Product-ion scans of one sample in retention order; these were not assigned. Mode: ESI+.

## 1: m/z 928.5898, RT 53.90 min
mz=224.1834 int=4 | mz=263.9825 int=3 | mz=318.0467 int=3 | mz=329.9314 int=3 | mz=346.0728 int=8 | mz=387.4100 int=3 | mz=469.3258 int=3 | mz=478.5283 int=4 |
mz=479.3639 int=6 | mz=595.5206 int=3 | mz=609.6035 int=3 | mz=625.5013 int=3 | mz=629.6099 int=4 | mz=645.5061 int=3 | mz=649.4823 int=7 | mz=672.4117 int=6 |
mz=690.6226 int=3 | mz=710.5692 int=5 | mz=723.6145 int=11 | mz=750.6805 int=2 | mz=760.8226 int=12 | mz=764.4572 int=2 | mz=770.6211 int=2 | mz=772.6349 int=3 |
mz=782.6161 int=100 | mz=802.8549 int=2 | mz=807.8507 int=2 | mz=820.4508 int=4 | mz=829.0746 int=3 | mz=857.6637 int=4 | mz=866.9803 int=3 | mz=869.5569 int=3 |
mz=887.4778 int=3 | mz=892.7697 int=10 | mz=910.8488 int=36 | mz=911.8457 int=10

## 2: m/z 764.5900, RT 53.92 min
mz=124.9992 int=3 | mz=184.0722 int=100 | mz=185.0759 int=37 | mz=186.0766 int=39 | mz=187.0800 int=9

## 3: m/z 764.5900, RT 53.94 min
mz=183.9759 int=100 | mz=184.9945 int=47 | mz=185.9848 int=43 | mz=186.9934 int=11 | mz=283.2744 int=2 | mz=623.6265 int=7 | mz=705.5201 int=8 | mz=721.6278 int=5 |
mz=746.5841 int=4

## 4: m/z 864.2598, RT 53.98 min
mz=266.9380 int=5 | mz=281.0321 int=15 | mz=340.9967 int=10 | mz=355.0543 int=100 | mz=355.8335 int=3 | mz=371.1553 int=16 | mz=429.1794 int=25 | mz=445.1321 int=22 |
mz=503.0763 int=27 | mz=519.2083 int=7 | mz=576.5829 int=2 | mz=577.2445 int=13 | mz=593.2994 int=4 | mz=782.7246 int=8 | mz=813.6334 int=3 | mz=815.1348 int=80 |
mz=829.2811 int=25

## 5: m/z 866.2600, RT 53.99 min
mz=266.9889 int=12 | mz=281.1502 int=9 | mz=282.1037 int=4 | mz=283.2338 int=6 | mz=341.1162 int=9 | mz=342.0494 int=6 | mz=343.0372 int=4 | mz=355.0656 int=90 |
mz=356.0539 int=40 | mz=357.0820 int=65 | mz=371.1572 int=13 | mz=372.1296 int=9 | mz=373.2427 int=4 | mz=429.0744 int=22 | mz=430.1053 int=18 | mz=431.1700 int=10 |
mz=445.1724 int=12 | mz=446.1458 int=9 | mz=447.1052 int=19 | mz=503.1591 int=18 | mz=504.2589 int=19 | mz=505.2157 int=25 | mz=520.1909 int=4 | mz=521.2130 int=7 |
mz=577.1956 int=5 | mz=578.3889 int=5 | mz=579.1366 int=15 | mz=681.5977 int=4 | mz=783.5781 int=3 | mz=784.8118 int=4 | mz=801.2472 int=4 | mz=815.5601 int=4 |
mz=816.6844 int=28 | mz=817.3159 int=100 | mz=831.3500 int=47 | mz=848.5372 int=3

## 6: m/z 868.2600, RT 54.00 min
mz=269.0758 int=6 | mz=281.0869 int=10 | mz=283.1105 int=8 | mz=343.1176 int=9 | mz=355.1154 int=28 | mz=356.1069 int=32 | mz=357.0843 int=64 | mz=358.0996 int=23 |
mz=359.0972 int=16 | mz=373.2255 int=15 | mz=374.2438 int=5 | mz=375.2831 int=5 | mz=429.1403 int=4 | mz=430.1492 int=7 | mz=431.2320 int=11 | mz=432.2361 int=8 |
mz=446.2791 int=5 | mz=447.2015 int=16 | mz=448.2671 int=4 | mz=449.1631 int=9 | mz=505.2532 int=17 | mz=506.2143 int=8 | mz=507.2699 int=9 | mz=521.2632 int=5 |
mz=578.4615 int=4 | mz=579.2601 int=5 | mz=580.3692 int=5 | mz=581.2676 int=9 | mz=597.2446 int=4 | mz=683.7592 int=5 | mz=782.6355 int=6 | mz=783.7623 int=7 |
mz=817.6296 int=4 | mz=818.4445 int=15 | mz=819.2733 int=100 | mz=833.2747 int=36

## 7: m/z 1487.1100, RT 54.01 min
mz=310.0804 int=10 | mz=497.5255 int=11 | mz=577.7006 int=41 | mz=579.1019 int=13 | mz=628.7206 int=10 | mz=650.6836 int=14 | mz=666.5578 int=14 | mz=668.8110 int=27 |
mz=694.7538 int=31 | mz=697.4570 int=7 | mz=737.7650 int=10 | mz=744.7839 int=41 | mz=751.8016 int=32 | mz=752.7208 int=3 | mz=753.7411 int=25 | mz=756.6331 int=16 |
mz=757.4249 int=12 | mz=760.8396 int=8 | mz=761.8064 int=7 | mz=770.2126 int=17 | mz=782.7130 int=28 | mz=804.9659 int=22 | mz=977.9602 int=11 | mz=1117.3577 int=9 |
mz=1120.7825 int=100 | mz=1411.1752 int=32 | mz=1469.2030 int=12

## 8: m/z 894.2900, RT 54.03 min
mz=267.0396 int=15 | mz=268.0906 int=10 | mz=281.1147 int=18 | mz=282.1160 int=11 | mz=283.1090 int=13 | mz=341.0621 int=27 | mz=342.1680 int=6 | mz=343.0251 int=24 |
mz=355.1715 int=100 | mz=356.0573 int=81 | mz=357.1258 int=60 | mz=371.0844 int=19 | mz=372.2314 int=13 | mz=373.1808 int=15 | mz=429.0576 int=22 | mz=430.0677 int=9 |
mz=431.1185 int=18 | mz=445.4122 int=16 | mz=446.4469 int=29 | mz=447.0883 int=27 | mz=503.1104 int=20 | mz=504.1912 int=14 | mz=505.1745 int=27 | mz=519.2091 int=9 |
mz=579.2270 int=20 | mz=595.1210 int=8 | mz=610.4099 int=7 | mz=783.6624 int=11 | mz=801.0009 int=7 | mz=816.5890 int=20 | mz=817.3351 int=67 | mz=831.2294 int=50 |
mz=834.6199 int=6 | mz=835.8530 int=8 | mz=836.5907 int=6 | mz=837.5221 int=11

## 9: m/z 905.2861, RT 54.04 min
mz=328.1370 int=18 | mz=353.1577 int=82 | mz=354.0479 int=33 | mz=355.0838 int=23 | mz=475.1170 int=21 | mz=478.4125 int=29 | mz=495.2913 int=24 | mz=566.1298 int=28 |
mz=600.1511 int=18 | mz=605.6510 int=19 | mz=619.2478 int=24 | mz=623.3749 int=26 | mz=627.6095 int=32 | mz=635.7625 int=24 | mz=638.1682 int=63 | mz=644.6289 int=20 |
mz=651.5598 int=43 | mz=655.8071 int=30 | mz=657.4918 int=31 | mz=664.4703 int=27 | mz=670.7855 int=18 | mz=724.7620 int=24 | mz=734.7168 int=18 | mz=760.7397 int=55 |
mz=782.6893 int=99 | mz=842.5496 int=45 | mz=844.6650 int=25 | mz=845.4541 int=21 | mz=848.4412 int=26 | mz=858.7572 int=21 | mz=860.5463 int=100 | mz=869.7336 int=49 |
mz=886.8346 int=94 | mz=887.7694 int=83 | mz=888.8533 int=40 | mz=896.8274 int=61

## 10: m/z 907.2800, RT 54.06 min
mz=282.2284 int=39 | mz=341.1212 int=39 | mz=355.1100 int=35 | mz=369.3121 int=23 | mz=429.1138 int=72 | mz=430.0952 int=59 | mz=459.3920 int=20 | mz=463.4445 int=22 |
mz=503.2952 int=25 | mz=547.4572 int=33 | mz=550.3776 int=23 | mz=578.3341 int=18 | mz=596.0010 int=30 | mz=607.5703 int=26 | mz=633.3899 int=27 | mz=684.2280 int=28 |
mz=697.7808 int=22 | mz=699.3545 int=22 | mz=700.1089 int=19 | mz=708.7157 int=21 | mz=763.5709 int=23 | mz=783.6635 int=19 | mz=786.7172 int=36 | mz=804.4136 int=28 |
mz=815.6344 int=21 | mz=817.4794 int=34 | mz=822.8035 int=28 | mz=847.4788 int=62 | mz=848.7531 int=25 | mz=861.6757 int=46 | mz=862.7136 int=56 | mz=870.7427 int=39 |
mz=872.0076 int=61 | mz=888.8883 int=100 | mz=890.0514 int=83 | mz=890.9495 int=79

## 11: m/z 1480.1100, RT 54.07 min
mz=718.6860 int=7 | mz=719.7543 int=27 | mz=720.6263 int=79 | mz=732.7899 int=10 | mz=733.7313 int=13 | mz=734.6797 int=100 | mz=735.7754 int=19 | mz=736.7624 int=9 |
mz=744.6002 int=24 | mz=745.7203 int=58 | mz=746.7062 int=75 | mz=747.6589 int=5 | mz=748.7253 int=7 | mz=749.6672 int=12 | mz=757.6735 int=5 | mz=758.8044 int=7 |
mz=760.6151 int=96 | mz=761.5244 int=28 | mz=762.6834 int=19 | mz=774.7932 int=12 | mz=775.7136 int=7 | mz=776.6833 int=3 | mz=831.1901 int=3 | mz=831.8383 int=5 |
mz=870.5859 int=7 | mz=903.8656 int=3 | mz=918.9122 int=8 | mz=929.0377 int=4 | mz=931.9811 int=4 | mz=943.7567 int=7 | mz=1112.8970 int=17 | mz=1247.7080 int=5 |
mz=1297.3448 int=3 | mz=1421.1125 int=24 | mz=1421.9840 int=3 | mz=1462.1583 int=3

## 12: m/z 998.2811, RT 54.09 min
mz=206.9683 int=2 | mz=249.0011 int=2 | mz=250.9613 int=6 | mz=264.9966 int=3 | mz=266.9671 int=5 | mz=281.0609 int=21 | mz=341.0898 int=10 | mz=355.0722 int=23 |
mz=371.1522 int=13 | mz=415.1444 int=2 | mz=429.0754 int=52 | mz=445.1665 int=10 | mz=503.1106 int=39 | mz=519.3408 int=7 | mz=741.2539 int=3 | mz=790.6510 int=3 |
mz=920.8081 int=5 | mz=946.6082 int=2 | mz=947.2159 int=2 | mz=963.0914 int=100 | mz=980.0626 int=3

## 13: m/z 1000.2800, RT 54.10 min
mz=268.9592 int=3 | mz=281.2524 int=22 | mz=282.1185 int=5 | mz=283.0946 int=3 | mz=294.9301 int=2 | mz=322.2635 int=2 | mz=325.0083 int=4 | mz=341.1069 int=11 |
mz=342.0082 int=9 | mz=343.0404 int=3 | mz=355.1259 int=17 | mz=356.0949 int=11 | mz=357.1453 int=18 | mz=371.1837 int=10 | mz=372.1581 int=3 | mz=373.2267 int=4 |
mz=429.1353 int=25 | mz=430.2147 int=23 | mz=431.1476 int=23 | mz=446.1256 int=4 | mz=447.1880 int=5 | mz=502.9246 int=16 | mz=504.1513 int=13 | mz=505.0919 int=7 |
mz=519.2366 int=6 | mz=743.4626 int=4 | mz=879.5988 int=7 | mz=963.8690 int=16 | mz=965.3488 int=100 | mz=983.1355 int=2

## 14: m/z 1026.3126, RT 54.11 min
mz=249.0181 int=3 | mz=251.1293 int=9 | mz=267.0274 int=25 | mz=281.0729 int=74 | mz=284.9662 int=4 | mz=295.1720 int=3 | mz=325.0230 int=10 | mz=327.0205 int=2 |
mz=339.1144 int=6 | mz=340.9619 int=50 | mz=355.0635 int=79 | mz=356.2883 int=5 | mz=359.0835 int=3 | mz=371.1146 int=46 | mz=389.2044 int=3 | mz=415.0860 int=7 |
mz=429.0673 int=100 | mz=430.2059 int=5 | mz=431.1991 int=3 | mz=445.2270 int=34 | mz=489.1014 int=3 | mz=503.1565 int=93 | mz=504.0301 int=2 | mz=519.2458 int=8 |
mz=551.6375 int=4 | mz=552.7087 int=2 | mz=577.3808 int=2 | mz=593.1974 int=4 | mz=727.9170 int=3 | mz=741.2485 int=4 | mz=938.6400 int=2 | mz=940.6863 int=3 |
mz=962.3260 int=8 | mz=963.3287 int=45 | mz=990.6980 int=2 | mz=1008.6803 int=8

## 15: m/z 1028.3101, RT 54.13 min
mz=248.9572 int=5 | mz=250.9511 int=6 | mz=267.0210 int=18 | mz=268.0825 int=6 | mz=281.0139 int=61 | mz=282.0127 int=32 | mz=283.0269 int=17 | mz=325.0511 int=6 |
mz=340.9919 int=42 | mz=342.1384 int=21 | mz=343.1461 int=16 | mz=355.1675 int=71 | mz=356.0604 int=32 | mz=357.1119 int=42 | mz=371.1488 int=46 | mz=372.1368 int=18 |
mz=373.1690 int=33 | mz=416.1945 int=4 | mz=429.1255 int=100 | mz=430.1216 int=45 | mz=431.1196 int=57 | mz=445.3026 int=23 | mz=446.1427 int=14 | mz=447.1458 int=21 |
mz=503.1506 int=58 | mz=504.1459 int=58 | mz=505.1944 int=68 | mz=519.1888 int=4 | mz=579.2066 int=5 | mz=651.1758 int=5 | mz=727.3276 int=4 | mz=927.8915 int=4 |
mz=948.9863 int=7 | mz=963.4613 int=9 | mz=964.5747 int=19 | mz=965.3296 int=63

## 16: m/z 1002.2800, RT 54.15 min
mz=267.9570 int=5 | mz=281.0933 int=9 | mz=282.1797 int=3 | mz=295.3123 int=3 | mz=299.1505 int=3 | mz=339.4220 int=3 | mz=341.3052 int=6 | mz=355.1592 int=11 |
mz=356.1509 int=15 | mz=357.1379 int=8 | mz=358.1243 int=5 | mz=371.9471 int=4 | mz=373.3975 int=7 | mz=374.1946 int=9 | mz=429.2169 int=16 | mz=430.1134 int=5 |
mz=431.1909 int=13 | mz=432.1392 int=16 | mz=433.0980 int=3 | mz=446.2369 int=7 | mz=447.3815 int=2 | mz=448.3625 int=3 | mz=449.7687 int=4 | mz=465.1127 int=3 |
mz=503.1706 int=7 | mz=504.2603 int=14 | mz=505.1800 int=15 | mz=506.2344 int=8 | mz=507.1311 int=6 | mz=520.1451 int=3 | mz=653.4265 int=3 | mz=654.2975 int=6 |
mz=761.6356 int=3 | mz=965.3260 int=16 | mz=966.4507 int=16 | mz=967.2460 int=100

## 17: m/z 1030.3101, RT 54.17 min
mz=223.0540 int=17 | mz=251.0021 int=13 | mz=281.0435 int=43 | mz=283.1306 int=15 | mz=284.0359 int=19 | mz=341.0745 int=23 | mz=342.1008 int=13 | mz=343.0341 int=24 |
mz=344.0436 int=26 | mz=355.1993 int=47 | mz=356.1462 int=15 | mz=357.1499 int=66 | mz=359.1603 int=24 | mz=371.1867 int=38 | mz=372.3564 int=14 | mz=373.0077 int=23 |
mz=429.1620 int=26 | mz=430.1866 int=100 | mz=431.1820 int=94 | mz=432.1611 int=20 | mz=445.2354 int=19 | mz=447.1696 int=44 | mz=449.2660 int=25 | mz=503.1660 int=53 |
mz=503.9987 int=29 | mz=505.2160 int=78 | mz=506.2316 int=61 | mz=507.2494 int=51 | mz=581.3668 int=18 | mz=878.7382 int=18 | mz=929.9994 int=15 | mz=951.2573 int=17 |
mz=965.1931 int=19 | mz=966.7058 int=43 | mz=967.4084 int=88 | mz=1012.0555 int=16

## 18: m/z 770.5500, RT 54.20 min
mz=184.0095 int=13 | mz=627.6682 int=9 | mz=628.6454 int=15 | mz=629.5865 int=100 | mz=630.3002 int=3

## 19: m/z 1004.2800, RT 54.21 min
mz=357.1963 int=16 | mz=505.1356 int=16 | mz=507.1603 int=24 | mz=969.2650 int=100

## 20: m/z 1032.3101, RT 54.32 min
mz=267.1102 int=13 | mz=269.0892 int=15 | mz=282.0617 int=19 | mz=283.0116 int=26 | mz=284.0684 int=20 | mz=284.9990 int=20 | mz=342.0676 int=20 | mz=344.0661 int=17 |
mz=355.0585 int=14 | mz=356.1984 int=41 | mz=357.1115 int=35 | mz=358.1857 int=39 | mz=359.2080 int=18 | mz=371.1138 int=29 | mz=372.9973 int=51 | mz=375.0306 int=15 |
mz=429.0874 int=32 | mz=430.1985 int=31 | mz=431.1556 int=35 | mz=432.2306 int=39 | mz=433.0362 int=38 | mz=434.1501 int=41 | mz=447.2634 int=23 | mz=448.3002 int=20 |
mz=503.1367 int=14 | mz=504.2108 int=15 | mz=505.2581 int=33 | mz=506.1750 int=47 | mz=507.1505 int=50 | mz=508.1598 int=14 | mz=509.1643 int=16 | mz=705.7170 int=16 |
mz=758.2153 int=14 | mz=968.3538 int=35 | mz=969.3152 int=100 | mz=987.7565 int=13

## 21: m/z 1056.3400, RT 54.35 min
mz=264.9279 int=15 | mz=281.8921 int=17 | mz=286.0848 int=32 | mz=299.9547 int=17 | mz=328.0542 int=18 | mz=354.1162 int=19 | mz=355.0807 int=81 | mz=356.1639 int=20 |
mz=357.1884 int=34 | mz=429.0929 int=51 | mz=430.3134 int=15 | mz=448.3322 int=51 | mz=480.1764 int=17 | mz=486.5900 int=28 | mz=503.2929 int=63 | mz=505.1481 int=51 |
mz=577.3097 int=41 | mz=621.3563 int=22 | mz=632.4113 int=35 | mz=658.4125 int=16 | mz=756.6156 int=17 | mz=798.7576 int=67 | mz=805.7057 int=19 | mz=812.9556 int=38 |
mz=819.0020 int=39 | mz=865.9882 int=17 | mz=895.6024 int=50 | mz=915.5554 int=14 | mz=926.4878 int=16 | mz=949.3099 int=35 | mz=993.8854 int=19 | mz=998.0371 int=14 |
mz=1028.2275 int=27 | mz=1037.4707 int=43 | mz=1038.4242 int=100 | mz=1039.3519 int=45

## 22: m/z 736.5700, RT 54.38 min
mz=124.9991 int=3 | mz=184.0723 int=100 | mz=185.0760 int=25 | mz=186.0767 int=11

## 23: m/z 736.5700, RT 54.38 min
mz=184.0610 int=100 | mz=185.0267 int=30 | mz=186.0187 int=11

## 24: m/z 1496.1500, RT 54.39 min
mz=734.6320 int=54 | mz=735.6433 int=98 | mz=736.6335 int=49 | mz=748.6447 int=7 | mz=749.6500 int=12 | mz=750.6576 int=9 | mz=760.6570 int=56 | mz=761.6666 int=100 |
mz=762.6378 int=53 | mz=774.6427 int=8 | mz=775.7480 int=14 | mz=776.7096 int=8 | mz=917.8318 int=2 | mz=918.7820 int=6 | mz=919.7522 int=5 | mz=943.8564 int=2 |
mz=944.7871 int=6 | mz=945.8418 int=4 | mz=1436.3683 int=4 | mz=1437.2090 int=12

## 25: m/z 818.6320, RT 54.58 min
mz=184.0680 int=15 | mz=633.7086 int=15 | mz=676.7188 int=4 | mz=677.6039 int=37 | mz=759.5537 int=4 | mz=760.6483 int=100 | mz=774.5366 int=3 | mz=775.5588 int=8 |
mz=800.6801 int=9 | mz=801.7073 int=2

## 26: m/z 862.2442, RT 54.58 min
mz=184.0366 int=100 | mz=184.9591 int=3 | mz=207.0645 int=8 | mz=223.0852 int=11 | mz=251.1127 int=3 | mz=267.0188 int=11 | mz=281.1043 int=20 | mz=325.0020 int=5 |
mz=341.0444 int=40 | mz=355.0789 int=59 | mz=371.0840 int=85 | mz=429.1837 int=61 | mz=445.1017 int=90 | mz=446.8297 int=8 | mz=478.3286 int=5 | mz=479.3495 int=4 |
mz=503.2054 int=14 | mz=519.1636 int=26 | mz=564.2721 int=4 | mz=605.4985 int=8 | mz=635.8347 int=3 | mz=655.8459 int=6 | mz=677.6556 int=18 | mz=756.5841 int=8 |
mz=760.7094 int=5 | mz=764.7515 int=4 | mz=774.7123 int=6 | mz=775.6223 int=7 | mz=799.6606 int=4 | mz=801.5187 int=10 | mz=802.5282 int=10 | mz=803.5432 int=5 |
mz=805.3071 int=5 | mz=824.3292 int=4 | mz=843.7644 int=13 | mz=844.7650 int=30

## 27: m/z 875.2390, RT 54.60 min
mz=184.0127 int=48 | mz=222.0310 int=15 | mz=292.0832 int=75 | mz=293.0861 int=22 | mz=297.2048 int=19 | mz=463.3025 int=12 | mz=479.3265 int=13 | mz=504.4133 int=18 |
mz=505.4168 int=34 | mz=506.4880 int=23 | mz=507.3194 int=12 | mz=580.3832 int=13 | mz=588.9814 int=13 | mz=590.2249 int=11 | mz=591.3891 int=36 | mz=593.2943 int=14 |
mz=607.4916 int=12 | mz=618.4146 int=16 | mz=622.4796 int=11 | mz=654.3168 int=15 | mz=670.7618 int=11 | mz=689.6837 int=19 | mz=690.7240 int=18 | mz=691.5562 int=29 |
mz=709.6102 int=11 | mz=716.6018 int=19 | mz=747.6284 int=14 | mz=755.6102 int=11 | mz=785.8153 int=11 | mz=814.6102 int=76 | mz=815.5256 int=100 | mz=816.5330 int=51 |
mz=838.8458 int=29 | mz=844.5992 int=14 | mz=856.6731 int=67 | mz=857.6316 int=61

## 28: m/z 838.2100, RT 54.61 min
mz=184.0791 int=100 | mz=185.0689 int=20 | mz=266.9913 int=10 | mz=269.0317 int=10 | mz=283.1533 int=9 | mz=341.0537 int=12 | mz=342.0349 int=10 | mz=343.0511 int=17 |
mz=344.0405 int=10 | mz=355.1159 int=15 | mz=356.1711 int=17 | mz=357.1075 int=36 | mz=358.0688 int=13 | mz=359.0732 int=10 | mz=371.1133 int=18 | mz=372.1830 int=26 |
mz=373.1357 int=42 | mz=374.1353 int=23 | mz=375.1682 int=17 | mz=429.2512 int=11 | mz=430.2076 int=18 | mz=431.1297 int=38 | mz=432.1646 int=15 | mz=433.1376 int=17 |
mz=445.1641 int=19 | mz=446.2463 int=21 | mz=447.1722 int=49 | mz=448.1846 int=25 | mz=449.1491 int=25 | mz=521.2469 int=8 | mz=522.3316 int=6 | mz=523.1873 int=6 |
mz=652.6233 int=28 | mz=653.6365 int=26 | mz=756.6000 int=13 | mz=778.8103 int=6

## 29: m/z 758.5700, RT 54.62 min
mz=183.9658 int=95 | mz=184.8256 int=5 | mz=280.9940 int=3 | mz=502.9790 int=4 | mz=573.5610 int=3 | mz=574.5306 int=11 | mz=575.5278 int=6 | mz=697.6875 int=11 |
mz=698.5449 int=100 | mz=699.5110 int=50 | mz=739.7573 int=2 | mz=740.6592 int=4

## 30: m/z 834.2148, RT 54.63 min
mz=124.9992 int=3 | mz=146.9812 int=11 | mz=149.0439 int=6 | mz=184.0723 int=100 | mz=223.0623 int=14 | mz=225.0414 int=7 | mz=266.9976 int=3 | mz=281.0496 int=15 |
mz=285.0083 int=23 | mz=299.0604 int=22 | mz=341.0164 int=14 | mz=355.0682 int=68 | mz=359.0269 int=25 | mz=371.0988 int=2 | mz=429.0863 int=7 | mz=628.5350 int=3 |
mz=649.5139 int=3 | mz=650.5157 int=20 | mz=651.5189 int=4 | mz=774.5087 int=2

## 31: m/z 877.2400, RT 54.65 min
mz=300.0516 int=86 | mz=343.3352 int=13 | mz=473.3851 int=14 | mz=477.1693 int=31 | mz=478.4047 int=100 | mz=479.2563 int=21 | mz=490.2618 int=13 | mz=504.5179 int=59 |
mz=505.3645 int=21 | mz=532.3605 int=11 | mz=534.3152 int=47 | mz=560.2964 int=35 | mz=561.2289 int=13 | mz=577.6249 int=16 | mz=578.6289 int=35 | mz=621.2945 int=11 |
mz=629.5980 int=19 | mz=636.8472 int=18 | mz=655.1809 int=14 | mz=656.2602 int=18 | mz=668.6006 int=11 | mz=671.6675 int=17 | mz=676.6888 int=14 | mz=691.9781 int=34 |
mz=709.6030 int=27 | mz=733.5680 int=12 | mz=776.6854 int=21 | mz=790.7046 int=13 | mz=796.0713 int=23 | mz=802.6880 int=22 | mz=814.7279 int=29 | mz=817.6619 int=81 |
mz=833.7271 int=13 | mz=834.4512 int=20 | mz=858.6462 int=40 | mz=859.9532 int=48

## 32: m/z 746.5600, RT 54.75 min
mz=184.0365 int=14 | mz=577.6073 int=5 | mz=603.6774 int=8 | mz=604.6685 int=15 | mz=605.5947 int=100 | mz=606.2458 int=4 | mz=703.5614 int=8

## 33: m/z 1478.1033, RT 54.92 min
mz=649.7123 int=10 | mz=697.2208 int=7 | mz=710.6583 int=10 | mz=718.6981 int=54 | mz=719.7142 int=8 | mz=731.8756 int=7 | mz=734.8235 int=64 | mz=742.8657 int=8 |
mz=744.7590 int=100 | mz=745.4658 int=17 | mz=746.8019 int=14 | mz=748.7460 int=9 | mz=749.7336 int=8 | mz=758.7900 int=6 | mz=760.8038 int=53 | mz=761.7832 int=32 |
mz=774.7716 int=10 | mz=776.7738 int=7 | mz=786.8186 int=9 | mz=803.4651 int=8 | mz=829.6748 int=12 | mz=851.4521 int=14 | mz=853.5697 int=6 | mz=875.7664 int=5 |
mz=876.5621 int=6 | mz=884.6570 int=6 | mz=917.1674 int=7 | mz=927.9911 int=9 | mz=1338.1199 int=8 | mz=1360.6592 int=9 | mz=1392.4397 int=12 | mz=1404.9214 int=9 |
mz=1418.4948 int=11 | mz=1419.5890 int=10 | mz=1460.2633 int=17 | mz=1478.0897 int=6

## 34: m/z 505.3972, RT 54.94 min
mz=165.0935 int=4 | mz=217.0452 int=4 | mz=268.1916 int=5 | mz=281.0926 int=25 | mz=282.0407 int=12 | mz=283.0172 int=43 | mz=298.8419 int=5 | mz=333.3082 int=4 |
mz=351.3431 int=6 | mz=375.3850 int=4 | mz=407.4065 int=7 | mz=414.4532 int=4 | mz=415.1841 int=4 | mz=417.2053 int=35 | mz=418.3293 int=5 | mz=421.4984 int=4 |
mz=424.3125 int=6 | mz=435.4460 int=4 | mz=442.3801 int=12 | mz=443.1069 int=4 | mz=444.0567 int=5 | mz=445.4269 int=14 | mz=446.2678 int=16 | mz=447.3445 int=45 |
mz=448.3372 int=4 | mz=449.4514 int=4 | mz=459.4509 int=12 | mz=460.3860 int=30 | mz=461.5446 int=7 | mz=463.4976 int=8 | mz=469.4962 int=14 | mz=470.2012 int=5 |
mz=487.4545 int=100 | mz=488.5071 int=21 | mz=489.2023 int=5 | mz=496.8308 int=13

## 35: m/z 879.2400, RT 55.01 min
mz=302.0086 int=22 | mz=356.1169 int=12 | mz=429.2581 int=11 | mz=478.4438 int=63 | mz=479.2999 int=11 | mz=504.4457 int=47 | mz=505.5330 int=16 | mz=506.5793 int=10 |
mz=520.1870 int=10 | mz=549.4321 int=11 | mz=562.4471 int=36 | mz=576.5590 int=10 | mz=577.7604 int=15 | mz=597.5347 int=12 | mz=623.4845 int=20 | mz=638.4961 int=11 |
mz=693.4891 int=19 | mz=730.3889 int=12 | mz=732.8610 int=13 | mz=776.5302 int=11 | mz=779.6327 int=15 | mz=791.6279 int=14 | mz=792.7335 int=16 | mz=797.5654 int=18 |
mz=799.8408 int=10 | mz=802.5804 int=11 | mz=815.8002 int=24 | mz=818.5664 int=32 | mz=819.6139 int=40 | mz=820.6678 int=13 | mz=822.7249 int=14 | mz=823.7114 int=21 |
mz=834.6208 int=39 | mz=843.6783 int=20 | mz=860.8538 int=28 | mz=861.8550 int=100

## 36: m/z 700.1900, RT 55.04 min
mz=207.0397 int=6 | mz=237.0504 int=100 | mz=237.7706 int=3 | mz=311.1213 int=17 | mz=337.2925 int=31 | mz=355.1706 int=2 | mz=362.2301 int=4 | mz=364.2812 int=89 |
mz=365.0301 int=2 | mz=388.2881 int=8 | mz=390.4229 int=3 | mz=429.1100 int=12 | mz=575.6537 int=6 | mz=651.1885 int=3 | mz=667.1648 int=3 | mz=681.8036 int=3 |
mz=682.5939 int=25 | mz=683.3242 int=4

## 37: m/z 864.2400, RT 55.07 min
mz=184.0020 int=83 | mz=184.9634 int=13 | mz=186.1388 int=13 | mz=250.9394 int=17 | mz=262.1080 int=12 | mz=267.0549 int=14 | mz=267.8876 int=12 | mz=281.1550 int=16 |
mz=283.3234 int=18 | mz=341.1057 int=16 | mz=355.0766 int=38 | mz=356.0258 int=13 | mz=356.9455 int=16 | mz=371.0468 int=66 | mz=372.0698 int=41 | mz=373.1174 int=40 |
mz=429.0650 int=40 | mz=431.1494 int=56 | mz=445.1712 int=43 | mz=446.1787 int=27 | mz=447.1356 int=28 | mz=448.2156 int=9 | mz=449.3553 int=14 | mz=577.4907 int=15 |
mz=653.7547 int=12 | mz=679.7148 int=54 | mz=735.5194 int=11 | mz=776.6133 int=8 | mz=782.7296 int=100 | mz=804.5459 int=14 | mz=805.6089 int=31 | mz=807.1993 int=8 |
mz=815.2943 int=12 | mz=819.6202 int=9 | mz=829.1316 int=18 | mz=846.1410 int=17

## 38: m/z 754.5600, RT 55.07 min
mz=91.0537 int=4 | mz=94.0046 int=3 | mz=106.9102 int=3 | mz=121.1011 int=4 | mz=135.1134 int=3 | mz=146.9809 int=89 | mz=162.0993 int=3 | mz=164.0064 int=4 |
mz=174.8607 int=3 | mz=184.0723 int=15 | mz=195.9496 int=3 | mz=213.1669 int=3 | mz=266.2859 int=5 | mz=267.2873 int=8 | mz=274.1862 int=3 | mz=298.7405 int=3 |
mz=322.1197 int=3 | mz=347.0477 int=3 | mz=364.2596 int=12 | mz=365.2618 int=17 | mz=366.2662 int=7 | mz=368.2277 int=3 | mz=389.3029 int=42 | mz=390.3068 int=100 |
mz=391.3097 int=74 | mz=478.2819 int=3 | mz=478.3266 int=4 | mz=549.4822 int=32 | mz=571.4662 int=93 | mz=695.4421 int=36 | mz=695.5462 int=14 | mz=736.5579 int=7 |
mz=750.8735 int=3

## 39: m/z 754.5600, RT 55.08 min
mz=266.2783 int=3 | mz=267.3126 int=3 | mz=364.3063 int=72 | mz=365.2941 int=100 | mz=366.3077 int=48 | mz=389.3356 int=25 | mz=390.3323 int=51 | mz=391.3342 int=38 |
mz=392.3347 int=3 | mz=571.5396 int=7 | mz=613.6298 int=22 | mz=694.6138 int=8 | mz=695.5321 int=45 | mz=735.6943 int=8 | mz=736.6493 int=40

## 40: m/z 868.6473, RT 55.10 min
mz=184.0907 int=6 | mz=361.2123 int=7 | mz=374.1019 int=7 | mz=433.3538 int=5 | mz=446.1269 int=3 | mz=506.3723 int=6 | mz=532.6409 int=3 | mz=564.4684 int=8 |
mz=566.1307 int=3 | mz=584.3659 int=12 | mz=590.4092 int=3 | mz=612.2942 int=6 | mz=627.5957 int=3 | mz=629.2515 int=4 | mz=683.6578 int=100 | mz=684.5587 int=5 |
mz=685.6924 int=7 | mz=694.1630 int=7 | mz=719.4645 int=3 | mz=727.7360 int=6 | mz=750.8765 int=4 | mz=763.3011 int=3 | mz=768.5791 int=8 | mz=770.4227 int=4 |
mz=783.6056 int=34 | mz=784.5974 int=7 | mz=787.7170 int=5 | mz=794.6390 int=3 | mz=808.7738 int=10 | mz=809.6815 int=31 | mz=810.6686 int=34 | mz=825.4187 int=6 |
mz=832.6541 int=3 | mz=833.3485 int=3 | mz=850.6008 int=59 | mz=851.7998 int=9

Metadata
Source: Mus musculus
Mass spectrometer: LTQ Orbitrap Velos
Material: lung
Method: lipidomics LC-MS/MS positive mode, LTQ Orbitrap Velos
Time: 1 days
Study: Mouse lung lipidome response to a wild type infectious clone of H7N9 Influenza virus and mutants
